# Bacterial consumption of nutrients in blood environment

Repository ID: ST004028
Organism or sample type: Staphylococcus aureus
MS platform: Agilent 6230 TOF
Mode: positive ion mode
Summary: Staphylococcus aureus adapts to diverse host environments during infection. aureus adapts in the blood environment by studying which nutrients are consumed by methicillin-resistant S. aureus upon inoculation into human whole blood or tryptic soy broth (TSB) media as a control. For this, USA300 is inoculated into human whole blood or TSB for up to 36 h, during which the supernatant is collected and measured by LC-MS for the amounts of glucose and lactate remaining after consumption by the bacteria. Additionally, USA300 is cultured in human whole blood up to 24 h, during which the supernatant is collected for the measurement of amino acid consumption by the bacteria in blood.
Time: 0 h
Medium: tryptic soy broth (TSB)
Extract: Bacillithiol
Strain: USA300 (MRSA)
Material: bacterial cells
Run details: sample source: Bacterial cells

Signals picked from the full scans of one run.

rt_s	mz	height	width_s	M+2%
66	217.183	6.0e4	12	-
66	179.106	4.7e4	7	-
66	197.160	4.7e4	10	-
66	398.245	3.8e4	8	-
66	328.294	3.7e4	4	-
67	338.347	2.9e6	10	4
67	432.243	1.7e6	9	5
67	437.199	1.1e6	9	5
67	415.217	1.0e6	9	5
67	282.283	5.3e5	9	-
67	453.173	3.2e5	9	12
67	267.176	2.2e5	7	-
67	1000.786	2.0e5	9	26
67	336.328	1.5e5	9	-
67	846.443	1.4e5	8	18
67	851.398	1.4e5	8	-
67	460.276	1.3e5	8	-
67	283.282	1.2e5	10	-
67	280.267	9.8e4	9	-
67	867.372	9.6e4	4	-
67	224.106	8.7e4	9	-
67	284.296	6.4e4	10	-
67	446.261	6.2e4	10	-
67	355.285	5.6e4	6	-
67	275.259	5.3e4	10	-
67	333.302	5.1e4	9	-
67	352.329	5.0e4	10	-
67	197.156	4.5e4	11	-
67	944.723	4.3e4	9	-
67	396.330	4.0e4	4	-
67	261.240	3.8e4	7	-
68	228.199	4.4e5	10	-
68	544.367	3.7e5	9	-
68	1099.638	2.3e5	5	28
68	1094.682	1.7e5	7	27
68	535.260	9.2e4	9	-
68	341.273	8.0e4	8	-
68	319.286	7.0e4	7	-
68	366.369	4.4e4	11	-
68	314.306	4.3e4	12	-
